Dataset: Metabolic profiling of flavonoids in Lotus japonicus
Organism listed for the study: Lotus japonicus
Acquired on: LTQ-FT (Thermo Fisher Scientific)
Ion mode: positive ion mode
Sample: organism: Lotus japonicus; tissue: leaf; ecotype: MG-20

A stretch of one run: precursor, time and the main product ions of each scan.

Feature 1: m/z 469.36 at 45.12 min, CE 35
MZ <- c(235.26, 297.08, 309.32, 380.47, 381.12, 382.12, 387.72, 416.40, 422.25, 423.16, 424.44, 425.13, 427.17, 427.98, 429.04, 433.05, 442.43, 447.65, 450.82, 451.57, 452.47, 458.94)
height <- c(1.000, 0.130, 0.120, 0.126, 0.176, 0.308, 0.126, 0.132, 0.159, 0.156, 0.180, 0.275, 0.181, 0.107, 0.115, 0.107, 0.117, 0.161, 0.297, 0.262, 0.748, 0.296)

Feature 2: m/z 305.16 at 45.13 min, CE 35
MZ <- c(100.43, 145.13, 209.18, 216.29, 216.91, 247.54, 258.01, 259.12, 260.08, 261.21, 262.04, 262.69, 263.97, 265.03, 269.11, 275.89, 278.22, 284.80, 286.19, 287.35, 288.92, 305.27)
height <- c(0.045, 0.128, 0.047, 0.039, 0.126, 0.034, 0.035, 0.083, 0.113, 0.047, 0.024, 0.072, 0.060, 0.044, 0.109, 0.073, 0.027, 0.031, 0.103, 0.219, 1.000, 0.195)

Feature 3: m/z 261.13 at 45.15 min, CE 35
MZ <- c(98.07, 98.93, 125.98, 140.16, 144.28, 162.24, 185.09, 186.06, 204.20, 205.19, 214.07, 215.04, 218.88, 219.98, 225.32, 226.25, 240.00, 241.61, 242.21, 243.21, 244.21, 261.17)
height <- c(0.716, 0.101, 0.035, 0.084, 0.056, 0.039, 0.044, 0.044, 0.145, 0.049, 0.054, 0.038, 0.102, 0.095, 0.052, 0.042, 0.090, 0.052, 0.182, 0.093, 0.084, 1.000)

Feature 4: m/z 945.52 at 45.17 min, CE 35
MZ <- c(365.21, 381.30, 403.44, 421.28, 423.29, 439.26, 457.13, 535.40, 553.18, 571.15, 579.32, 589.02, 597.19, 615.15, 632.93, 711.30, 729.20, 747.35, 764.22, 765.10, 925.39, 926.55)
height <- c(0.051, 0.091, 0.088, 0.870, 0.104, 0.942, 0.269, 0.075, 0.171, 0.287, 0.194, 0.151, 0.745, 1.000, 0.062, 0.067, 0.064, 0.046, 0.061, 0.165, 0.052, 0.044)

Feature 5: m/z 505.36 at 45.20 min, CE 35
MZ <- c(245.22, 271.30, 326.80, 329.17, 330.17, 377.14, 406.83, 408.48, 416.34, 419.17, 421.26, 458.10, 459.27, 460.30, 463.12, 468.82, 470.92, 480.33, 486.18, 487.13, 487.95, 489.01)
height <- c(0.085, 0.659, 0.073, 1.000, 0.192, 0.089, 0.064, 0.063, 0.080, 0.079, 0.073, 0.060, 0.269, 0.186, 0.069, 0.067, 0.076, 0.062, 0.141, 0.224, 0.085, 0.186)

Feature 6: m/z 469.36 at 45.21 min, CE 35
MZ <- c(233.20, 235.24, 270.19, 369.28, 379.38, 380.84, 407.06, 421.96, 423.03, 424.54, 425.25, 426.49, 427.50, 428.19, 448.40, 450.12, 451.26, 452.36, 453.49, 454.47, 458.98, 459.86)
height <- c(0.090, 1.000, 0.080, 0.081, 0.122, 0.160, 0.153, 0.118, 0.149, 0.137, 0.153, 0.110, 0.268, 0.103, 0.090, 0.115, 0.301, 0.542, 0.123, 0.095, 0.120, 0.133)

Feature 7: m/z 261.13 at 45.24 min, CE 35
MZ <- c(98.09, 98.96, 100.12, 122.06, 124.11, 126.09, 127.01, 139.95, 144.18, 204.16, 215.09, 217.24, 219.00, 220.05, 221.02, 226.15, 240.35, 241.06, 242.12, 243.19, 244.12, 261.20)
height <- c(1.000, 0.073, 0.070, 0.052, 0.057, 0.063, 0.042, 0.113, 0.051, 0.160, 0.044, 0.046, 0.132, 0.053, 0.099, 0.071, 0.068, 0.045, 0.249, 0.149, 0.067, 0.992)

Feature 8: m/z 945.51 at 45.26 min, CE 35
MZ <- c(381.26, 421.39, 423.25, 439.23, 457.16, 535.42, 553.26, 571.28, 579.22, 589.01, 597.24, 615.15, 632.88, 711.28, 729.43, 746.83, 764.32, 765.05, 782.53, 783.18, 926.18, 927.35)
height <- c(0.054, 0.517, 0.094, 0.665, 0.210, 0.045, 0.092, 0.214, 0.166, 0.134, 0.463, 1.000, 0.052, 0.048, 0.059, 0.054, 0.065, 0.239, 0.049, 0.056, 0.062, 0.132)

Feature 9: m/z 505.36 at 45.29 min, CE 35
MZ <- c(271.33, 329.24, 330.33, 361.19, 368.96, 377.43, 402.79, 405.32, 407.11, 415.88, 417.01, 437.64, 445.34, 457.90, 459.09, 460.16, 486.07, 487.17, 488.09, 489.23, 491.44, 496.24)
height <- c(0.101, 1.000, 0.069, 0.070, 0.060, 0.073, 0.049, 0.076, 0.063, 0.053, 0.053, 0.114, 0.068, 0.136, 0.316, 0.051, 0.193, 0.225, 0.155, 0.111, 0.076, 0.065)

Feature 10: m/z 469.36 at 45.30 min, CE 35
MZ <- c(235.31, 357.12, 378.17, 381.32, 382.36, 394.20, 413.11, 421.99, 422.92, 424.03, 425.08, 427.07, 429.13, 432.36, 437.97, 447.20, 450.30, 451.15, 452.06, 453.03, 459.02, 460.12)
height <- c(1.000, 0.134, 0.131, 0.166, 0.177, 0.112, 0.274, 0.148, 0.182, 0.194, 0.390, 0.347, 0.159, 0.150, 0.118, 0.154, 0.237, 0.233, 0.478, 0.172, 0.282, 0.327)

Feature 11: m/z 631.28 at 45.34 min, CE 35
MZ <- c(369.23, 478.18, 479.10, 490.22, 508.28, 510.16, 511.25, 599.17, 600.13)
height <- c(0.043, 0.072, 0.024, 0.069, 0.039, 1.000, 0.206, 0.122, 0.038)

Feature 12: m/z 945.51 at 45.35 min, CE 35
MZ <- c(421.40, 423.29, 439.18, 457.16, 553.38, 571.23, 579.37, 588.86, 597.29, 614.68, 615.31, 711.21, 729.31, 746.80, 764.47, 765.08, 783.05, 901.83, 913.16, 925.66, 926.46, 927.44)
height <- c(0.364, 0.070, 0.517, 0.200, 0.100, 0.169, 0.131, 0.175, 0.650, 0.083, 1.000, 0.058, 0.085, 0.098, 0.097, 0.312, 0.110, 0.075, 0.104, 0.075, 0.090, 0.140)

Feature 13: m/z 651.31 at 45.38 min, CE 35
MZ <- c(436.10, 462.08, 494.22, 495.24, 583.20, 591.18, 601.25, 615.14, 616.15, 618.31, 619.22, 620.23, 632.37, 633.18, 634.29)
height <- c(0.039, 0.041, 1.000, 0.277, 0.020, 0.031, 0.026, 0.219, 0.067, 0.030, 0.249, 0.080, 0.027, 0.042, 0.036)

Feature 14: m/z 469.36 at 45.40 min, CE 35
MZ <- c(235.33, 297.05, 344.92, 355.10, 380.03, 381.00, 382.06, 391.06, 409.17, 422.72, 424.16, 425.32, 426.54, 427.32, 431.91, 450.03, 451.03, 452.26, 453.20, 453.98, 459.13, 460.55)
height <- c(1.000, 0.185, 0.402, 0.146, 0.230, 0.555, 0.180, 0.136, 0.185, 0.206, 0.238, 0.426, 0.262, 0.322, 0.146, 0.513, 0.242, 0.481, 0.396, 0.150, 0.313, 0.397)

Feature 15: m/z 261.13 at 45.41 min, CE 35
MZ <- c(98.04, 99.21, 100.52, 126.13, 127.10, 140.17, 144.21, 162.09, 204.15, 214.31, 215.42, 218.85, 220.14, 221.16, 224.24, 225.10, 239.71, 240.99, 242.21, 243.16, 244.30, 261.17)
height <- c(0.930, 0.056, 0.035, 0.037, 0.052, 0.072, 0.050, 0.056, 0.097, 0.043, 0.052, 0.201, 0.075, 0.100, 0.043, 0.034, 0.076, 0.038, 0.386, 0.058, 0.115, 1.000)

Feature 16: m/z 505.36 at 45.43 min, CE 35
MZ <- c(271.29, 329.12, 418.93, 427.33, 438.22, 442.39, 444.61, 459.10, 460.07, 461.20, 462.21, 463.11, 464.18, 468.68, 482.19, 486.02, 487.12, 488.12, 489.14, 490.87, 494.85, 496.05)
height <- c(0.890, 0.164, 0.188, 0.204, 0.190, 0.116, 0.182, 1.000, 0.302, 0.271, 0.169, 0.197, 0.161, 0.172, 0.126, 0.204, 0.392, 0.156, 0.228, 0.117, 0.123, 0.252)

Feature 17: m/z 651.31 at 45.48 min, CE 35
MZ <- c(436.22, 462.14, 494.22, 495.21, 591.17, 601.26, 615.21, 616.19, 618.33, 619.20, 620.28, 633.22, 634.19)
height <- c(0.045, 0.033, 1.000, 0.271, 0.033, 0.034, 0.209, 0.083, 0.022, 0.264, 0.092, 0.045, 0.043)

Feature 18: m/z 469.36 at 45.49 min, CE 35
MZ <- c(235.36, 237.13, 297.18, 345.30, 357.02, 373.51, 379.70, 380.51, 381.57, 382.43, 390.95, 425.06, 426.24, 429.09, 443.32, 449.13, 450.45, 451.06, 452.19, 453.16, 453.94, 458.90)
height <- c(0.920, 0.355, 0.406, 0.607, 0.319, 0.309, 0.561, 0.309, 0.323, 0.440, 0.323, 0.526, 0.317, 0.295, 0.354, 0.309, 0.630, 0.409, 0.797, 1.000, 0.781, 0.762)

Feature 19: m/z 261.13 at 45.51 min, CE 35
MZ <- c(98.04, 98.98, 122.16, 128.30, 140.38, 145.14, 204.11, 214.19, 215.08, 216.88, 219.05, 220.09, 220.95, 239.41, 240.52, 241.53, 242.28, 243.29, 244.10, 245.22, 247.31, 261.17)
height <- c(0.820, 0.088, 0.051, 0.047, 0.086, 0.058, 0.105, 0.070, 0.079, 0.058, 0.125, 0.083, 0.093, 0.061, 0.048, 0.051, 0.241, 0.172, 0.100, 0.053, 0.075, 1.000)

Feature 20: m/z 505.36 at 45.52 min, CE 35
MZ <- c(271.20, 329.27, 374.42, 418.09, 418.87, 420.38, 437.93, 442.29, 445.15, 446.12, 446.84, 457.98, 459.11, 460.06, 460.95, 462.91, 468.77, 473.49, 486.07, 486.97, 488.07, 495.39)
height <- c(0.711, 0.145, 0.129, 0.258, 0.165, 0.132, 0.146, 0.192, 0.152, 0.132, 0.129, 0.159, 1.000, 0.220, 0.395, 0.138, 0.242, 0.138, 0.774, 0.483, 0.347, 0.423)

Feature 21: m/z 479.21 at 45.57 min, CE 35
MZ <- c(285.29, 302.90, 435.25, 436.29, 437.97, 439.02, 443.09, 454.77, 455.54, 461.05)
height <- c(0.031, 0.024, 0.141, 0.037, 1.000, 0.141, 0.022, 0.022, 0.141, 0.262)

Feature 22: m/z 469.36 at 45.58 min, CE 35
MZ <- c(235.30, 297.03, 340.82, 357.21, 371.83, 379.65, 381.08, 381.95, 387.13, 411.37, 423.55, 424.27, 425.01, 426.09, 426.88, 427.93, 428.83, 445.30, 449.99, 451.17, 452.27, 453.18)
height <- c(0.692, 0.117, 0.089, 0.092, 0.074, 0.103, 0.145, 0.135, 0.093, 0.074, 0.070, 0.074, 0.172, 0.075, 0.107, 0.095, 0.070, 0.181, 0.072, 0.266, 0.275, 1.000)

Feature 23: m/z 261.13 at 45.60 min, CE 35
MZ <- c(98.12, 99.07, 122.10, 126.09, 140.23, 144.81, 162.08, 186.21, 203.13, 204.34, 214.10, 215.24, 219.02, 220.05, 221.05, 237.09, 237.72, 242.17, 243.08, 244.18, 244.99, 261.19)
height <- c(0.918, 0.058, 0.037, 0.068, 0.035, 0.036, 0.057, 0.035, 0.050, 0.084, 0.061, 0.071, 0.172, 0.157, 0.102, 0.034, 0.121, 0.280, 0.044, 0.085, 0.041, 1.000)

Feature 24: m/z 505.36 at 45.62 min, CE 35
MZ <- c(229.58, 271.29, 327.01, 328.23, 329.18, 388.59, 406.52, 438.11, 443.27, 457.99, 459.18, 460.16, 462.93, 469.95, 475.11, 477.28, 481.29, 484.92, 486.14, 487.24, 488.25, 495.62)
height <- c(0.067, 0.285, 0.150, 0.234, 0.155, 0.074, 0.080, 0.104, 0.112, 0.223, 0.493, 0.213, 0.097, 0.063, 0.107, 0.142, 0.064, 0.124, 1.000, 0.236, 0.163, 0.071)

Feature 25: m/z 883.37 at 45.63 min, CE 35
MZ <- c(534.29, 535.42, 566.27, 567.43, 675.20, 676.26, 689.14, 707.23, 708.20, 710.19, 711.35, 742.27, 832.59, 833.35, 851.16, 852.14, 853.64, 863.32, 865.18, 866.24)
height <- c(0.093, 0.040, 0.065, 0.022, 0.872, 0.240, 0.030, 0.928, 0.188, 0.084, 0.031, 0.061, 0.026, 0.058, 1.000, 0.279, 0.033, 0.022, 0.167, 0.032)

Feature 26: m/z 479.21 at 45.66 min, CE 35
MZ <- c(285.18, 303.05, 435.23, 436.35, 437.99, 439.06, 443.25, 455.00, 455.69, 456.76, 461.08)
height <- c(0.153, 0.045, 0.127, 0.046, 1.000, 0.189, 0.074, 0.038, 0.139, 0.023, 0.787)

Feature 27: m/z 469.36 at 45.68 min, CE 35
MZ <- c(235.14, 297.11, 322.15, 335.00, 365.31, 380.72, 381.75, 387.15, 422.06, 423.13, 424.71, 426.97, 428.95, 430.79, 450.03, 451.06, 452.03, 452.99, 453.62, 454.97, 458.67, 460.21)
height <- c(0.745, 0.109, 0.104, 0.187, 0.123, 0.119, 0.245, 0.108, 0.101, 0.151, 0.163, 0.183, 0.168, 0.107, 0.099, 0.365, 0.089, 1.000, 0.382, 0.089, 0.157, 0.142)

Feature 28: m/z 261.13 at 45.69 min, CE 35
MZ <- c(96.88, 98.08, 98.91, 126.08, 140.04, 144.08, 162.13, 185.91, 204.11, 215.10, 217.23, 218.95, 220.03, 220.90, 226.80, 237.85, 239.22, 240.21, 242.15, 243.17, 244.11, 261.19)
height <- c(0.049, 0.917, 0.052, 0.078, 0.062, 0.078, 0.065, 0.046, 0.078, 0.093, 0.055, 0.162, 0.079, 0.089, 0.044, 0.051, 0.048, 0.069, 0.339, 0.223, 0.078, 1.000)

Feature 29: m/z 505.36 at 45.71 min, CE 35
MZ <- c(271.30, 327.28, 328.25, 329.22, 369.80, 415.16, 416.53, 422.49, 434.57, 438.02, 445.17, 458.64, 459.28, 460.24, 461.21, 463.89, 472.60, 475.31, 486.16, 487.19, 488.38, 495.53)
height <- c(0.350, 0.210, 0.350, 0.297, 0.137, 0.149, 0.254, 0.143, 0.175, 0.166, 0.142, 0.301, 0.566, 0.339, 0.215, 0.168, 0.179, 0.145, 1.000, 0.596, 0.598, 0.285)

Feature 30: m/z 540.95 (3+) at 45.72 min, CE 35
MZ <- c(407.16, 491.37, 497.85, 509.74, 523.09, 524.01, 525.80, 582.80, 626.21, 680.02, 736.57, 737.50)
height <- c(0.022, 0.089, 0.045, 0.114, 0.218, 0.060, 0.097, 0.020, 0.021, 0.050, 1.000, 0.172)
